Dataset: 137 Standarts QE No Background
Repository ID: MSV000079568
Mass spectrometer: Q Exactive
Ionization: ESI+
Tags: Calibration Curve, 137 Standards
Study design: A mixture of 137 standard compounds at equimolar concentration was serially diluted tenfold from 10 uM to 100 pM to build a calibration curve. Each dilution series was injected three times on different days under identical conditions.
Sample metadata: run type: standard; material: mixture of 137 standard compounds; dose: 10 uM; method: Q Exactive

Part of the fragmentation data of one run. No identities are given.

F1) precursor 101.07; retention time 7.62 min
80.996   23; 83.050   999; 83.086   33; 84.082   22; 84.090   78; 89.002   312; 90.001   43; 98.008   77; 99.007   32; 101.071   440

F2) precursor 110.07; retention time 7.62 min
77.999   224; 85.007   54; 87.005   999; 96.010   56; 110.072   325

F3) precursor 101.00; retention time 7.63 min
83.050   999; 84.081   36; 84.090   36; 89.002   427; 90.001   131; 98.007   144; 101.004   33

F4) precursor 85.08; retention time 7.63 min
84.960   32; 85.029   215; 85.040   281; 85.065   399; 85.077   999

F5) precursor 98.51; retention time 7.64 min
77.999   212; 79.055   24; 81.070   239; 87.005   999; 90.948   92; 96.010   29

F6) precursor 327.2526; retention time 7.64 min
83.086   22; 109.101   396; 127.112   999; 312.075   49; 327.253   129

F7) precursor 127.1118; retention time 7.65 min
81.070   163; 85.065   24; 109.065   59; 109.101   999; 116.972   112; 127.112   77

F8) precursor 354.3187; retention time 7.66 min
75.027   499; 77.006   501; 79.022   337; 83.086   49; 93.037   530; 95.016   859; 97.102   105; 99.063   129; 107.053   145; 117.073   810; 121.068   133; 131.089   999; 135.084   171; 145.104   135; 147.083   315; 149.099   110; 313.292   197; 331.302   51

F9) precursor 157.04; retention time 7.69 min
79.022   999; 83.086   25; 97.065   32; 97.102   50; 111.044   21; 111.081   34; 115.964   187; 121.102   22; 133.975   30; 137.883   21; 139.111   27

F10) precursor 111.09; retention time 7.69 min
78.999   40; 88.005   999; 97.010   406; 111.092   428

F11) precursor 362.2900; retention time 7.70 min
101.948   25; 109.101   105; 127.112   488; 145.122   116; 201.148   999; 327.253   180

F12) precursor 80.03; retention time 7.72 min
80.021   323; 80.025   999; 80.050   183

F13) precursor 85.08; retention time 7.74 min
79.103   11; 85.077   999

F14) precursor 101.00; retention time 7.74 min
83.050   999; 83.087   33; 89.002   466; 90.001   40; 98.008   179; 101.004   113

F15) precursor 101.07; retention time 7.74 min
83.050   999; 83.086   29; 84.089   24; 89.002   284; 90.001   141; 98.008   154; 101.071   673

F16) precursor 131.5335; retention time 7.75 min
86.097   211; 88.005   999; 90.904   192; 97.010   397; 115.964   233; 116.972   58; 121.966   692

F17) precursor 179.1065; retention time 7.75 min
81.070   57; 105.070   77; 133.101   191; 134.956   55; 146.072   56; 150.951   53; 161.096   999; 179.106   83

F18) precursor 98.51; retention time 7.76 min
77.999   191; 79.055   22; 81.070   229; 82.066   20; 87.004   999; 90.948   76; 96.010   62

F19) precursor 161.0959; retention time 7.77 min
91.055   16; 105.070   118; 117.112   11; 119.085   16; 121.065   27; 133.065   18; 133.101   141; 143.085   14; 146.073   91; 161.096   999

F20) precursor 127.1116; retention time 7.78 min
81.070   151; 85.065   36; 109.065   80; 109.076   25; 109.101   999; 116.972   133; 127.112   110

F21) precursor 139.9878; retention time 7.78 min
91.973   38; 98.072   116; 98.962   143; 111.969   76; 116.972   999; 122.071   74

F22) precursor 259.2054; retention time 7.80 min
85.066   177; 95.086   90; 107.086   99; 119.086   409; 121.101   95; 123.117   258; 133.101   93; 135.081   227; 145.101   210; 147.117   96; 159.117   239; 161.133   304; 175.148   999; 185.133   175; 201.163   311; 203.142   207; 241.195   170; 259.206   506

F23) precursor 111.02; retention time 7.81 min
78.999   36; 88.005   999; 97.010   322

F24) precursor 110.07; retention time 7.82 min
77.999   203; 83.061   20; 85.007   46; 87.005   847; 90.948   45; 96.010   47; 110.072   999

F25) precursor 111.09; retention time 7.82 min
78.999   48; 88.005   999; 93.070   24; 97.010   325; 111.092   607

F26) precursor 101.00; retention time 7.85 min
79.998   27; 83.050   999; 84.045   31; 84.081   30; 84.089   38; 86.018   28; 89.002   627; 90.001   38; 98.008   299; 99.006   36; 101.004   56

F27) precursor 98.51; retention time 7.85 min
77.999   176; 81.045   22; 81.070   192; 82.066   28; 87.004   999; 90.948   88

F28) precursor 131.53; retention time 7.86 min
78.999   29; 86.097   78; 88.005   999; 90.903   71; 97.010   308; 113.964   30; 115.964   192; 121.966   211

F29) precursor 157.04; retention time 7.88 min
79.022   999; 97.065   23; 97.102   26; 111.081   27; 111.116   26; 115.964   207; 121.102   24; 139.112   36

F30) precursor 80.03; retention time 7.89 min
76.934   999

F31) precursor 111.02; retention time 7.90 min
78.999   44; 87.005   21; 88.005   999; 93.070   25; 97.010   339

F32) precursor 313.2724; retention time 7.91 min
81.070   319; 83.086   242; 85.102   501; 89.060   86; 95.086   481; 97.102   179; 103.076   45; 109.101   321; 111.117   30; 121.102   20; 123.117   133; 137.132   44; 164.044   23; 239.236   44; 257.247   141; 313.273   999

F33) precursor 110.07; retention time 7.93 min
77.999   170; 83.061   35; 85.007   41; 87.005   724; 90.948   27; 93.045   29; 96.010   35; 110.072   999

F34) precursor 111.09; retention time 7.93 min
78.999   29; 88.005   733; 94.066   17; 97.010   238; 111.092   999

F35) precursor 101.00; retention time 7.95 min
83.050   999; 84.045   34; 84.089   35; 89.002   496; 90.001   40; 92.932   35; 98.008   67

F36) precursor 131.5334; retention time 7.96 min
79.000   27; 86.097   132; 88.005   999; 90.904   149; 97.010   332; 113.964   35; 115.964   237; 116.971   31; 121.966   470

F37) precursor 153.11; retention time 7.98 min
93.070   23; 97.065   27; 109.101   23; 110.071   25; 111.092   29; 112.087   100; 121.029   999; 135.117   26; 136.087   27; 153.113   225

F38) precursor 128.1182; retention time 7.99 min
83.086   31; 84.056   21; 85.077   216; 86.061   27; 110.105   31; 111.092   999; 128.118   190

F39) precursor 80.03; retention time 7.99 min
80.021   323; 80.025   999; 80.050   179

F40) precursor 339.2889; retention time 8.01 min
81.070   739; 83.086   918; 85.102   152; 93.070   257; 95.086   999; 97.102   779; 107.086   263; 109.101   630; 111.081   140; 111.117   289; 121.101   659; 123.117   224; 135.117   655; 149.132   381; 163.148   168; 247.242   287; 265.252   471; 339.289   888

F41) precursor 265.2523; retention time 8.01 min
79.055   145; 81.070   580; 83.086   571; 93.070   219; 95.086   769; 97.065   202; 97.102   552; 107.086   278; 109.101   462; 111.081   159; 111.117   282; 121.101   957; 123.117   236; 135.117   829; 149.132   407; 163.148   123; 247.242   646; 265.252   999

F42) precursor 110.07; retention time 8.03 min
77.999   85; 83.061   37; 87.005   444; 93.045   22; 96.010   25; 110.072   999

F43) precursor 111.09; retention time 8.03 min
84.081   10; 88.005   396; 93.070   20; 94.066   21; 96.068   18; 97.010   131; 111.092   999

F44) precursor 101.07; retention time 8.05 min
83.050   999; 84.045   37; 84.081   40; 84.089   35; 89.002   178; 90.001   34; 91.973   23; 98.008   28; 101.071   830

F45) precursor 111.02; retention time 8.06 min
78.999   57; 84.081   23; 88.005   999; 93.070   28; 94.065   75; 97.010   383

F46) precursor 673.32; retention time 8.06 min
91.972   35; 163.112   115; 243.136   217; 261.146   999; 265.227   30; 289.141   37; 361.161   50

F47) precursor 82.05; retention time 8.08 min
82.021   999; 82.049   192; 82.053   455; 82.066   640; 82.074   193

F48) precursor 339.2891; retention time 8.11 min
81.070   729; 83.086   768; 85.102   148; 93.070   289; 95.086   999; 97.065   169; 97.102   751; 107.086   272; 109.101   570; 111.117   246; 121.101   668; 123.117   204; 135.117   556; 149.132   330; 163.148   145; 247.242   348; 265.253   445; 339.289   800

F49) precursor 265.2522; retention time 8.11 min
81.070   582; 83.086   486; 93.070   246; 95.086   681; 97.065   196; 97.102   555; 107.086   268; 109.101   504; 111.081   177; 111.117   258; 121.101   999; 123.117   172; 135.117   848; 149.132   398; 163.148   128; 165.163   143; 247.242   606; 265.252   967

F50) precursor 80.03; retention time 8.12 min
80.021   306; 80.025   999; 80.050   169

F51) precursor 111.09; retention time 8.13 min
79.000   13; 83.061   12; 88.005   283; 94.065   15; 96.068   6; 97.010   114; 111.092   999

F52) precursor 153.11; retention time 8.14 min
85.076   23; 93.070   23; 95.061   39; 97.065   28; 107.086   33; 109.101   25; 110.072   39; 111.080   24; 111.092   67; 112.087   217; 121.028   999; 126.103   28; 135.117   28; 136.087   49; 153.113   357

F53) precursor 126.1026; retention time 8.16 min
81.045   32; 82.066   90; 83.061   51; 84.056   36; 84.069   10; 84.081   37; 84.938   11; 84.960   30; 85.040   7; 85.076   237; 86.084   74; 96.081   38; 98.072   13; 99.092   30; 109.076   309; 126.103   999

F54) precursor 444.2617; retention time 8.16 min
103.076   999; 124.153   22; 147.101   192; 168.078   26; 239.094   134

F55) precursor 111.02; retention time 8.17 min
83.049   26; 84.081   36; 88.005   999; 93.070   20; 94.066   76; 97.010   350

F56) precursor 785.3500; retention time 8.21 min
123.080   62; 151.075   121; 345.084   50; 346.095   343; 347.102   999; 348.109   423; 360.098   133; 361.105   534; 362.113   934; 363.121   62; 442.140   66; 454.138   295; 455.146   424; 456.153   61; 483.175   55; 484.185   71; 512.176   116; 687.186   44

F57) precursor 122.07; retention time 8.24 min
79.030   11; 81.045   222; 82.053   124; 95.061   93; 122.071   999

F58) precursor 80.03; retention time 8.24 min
80.021   337; 80.025   999; 80.050   182

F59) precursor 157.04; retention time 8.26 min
79.022   999; 83.086   25; 97.102   21; 115.964   104

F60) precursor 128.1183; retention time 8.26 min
85.077   257; 86.061   27; 111.092   999; 128.118   151

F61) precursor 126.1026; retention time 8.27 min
81.045   31; 82.066   84; 83.061   52; 84.056   57; 84.069   13; 84.081   33; 84.960   13; 85.040   13; 85.076   256; 86.084   81; 96.081   39; 97.076   10; 98.072   10; 99.092   41; 109.076   379; 111.079   12; 112.063   22; 126.103   999

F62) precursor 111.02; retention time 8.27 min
78.999   39; 83.061   35; 84.081   24; 87.004   26; 88.005   999; 93.070   33; 94.065   62; 97.010   330

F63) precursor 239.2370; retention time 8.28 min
79.076   34; 81.070   534; 83.086   394; 85.102   630; 89.060   52; 95.086   999; 97.102   243; 109.101   365; 121.999   34; 123.117   95; 152.060   38

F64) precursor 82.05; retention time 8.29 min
80.058   57; 82.049   377; 82.053   999

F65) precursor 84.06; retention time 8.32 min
84.045   999; 84.056   243; 84.064   347

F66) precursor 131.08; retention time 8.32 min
77.999   51; 85.076   150; 87.005   200; 87.093   21; 88.005   999; 89.940   49; 97.010   338; 98.048   94; 107.951   26; 113.964   118; 114.092   27; 115.964   240; 116.972   43

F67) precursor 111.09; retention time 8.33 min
78.999   18; 83.061   13; 84.081   12; 88.005   371; 94.065   23; 97.010   133; 111.092   999

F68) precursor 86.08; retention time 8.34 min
85.077   74; 86.044   336; 86.060   999; 86.080   883; 86.084   403; 86.097   367

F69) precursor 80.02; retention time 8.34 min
80.021   357; 80.025   999; 80.050   190

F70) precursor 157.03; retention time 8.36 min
79.022   999; 97.065   21; 97.102   22; 114.103   20; 115.964   133; 139.112   22

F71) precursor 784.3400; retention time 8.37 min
345.087   250; 346.097   184; 347.102   999; 348.110   268; 360.099   84; 361.108   102; 362.115   118; 454.139   185; 456.155   40; 482.170   107; 483.180   46; 511.174   332; 512.183   112; 522.201   111; 540.217   56; 639.290   129; 674.281   88; 734.305   52

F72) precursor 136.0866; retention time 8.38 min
83.061   28; 95.061   315; 96.069   185; 109.011   23; 109.076   242; 119.060   30; 136.087   999

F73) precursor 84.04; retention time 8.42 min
84.045   999; 84.056   197; 84.064   285; 84.081   36

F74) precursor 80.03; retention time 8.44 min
80.021   325; 80.025   999; 80.050   203
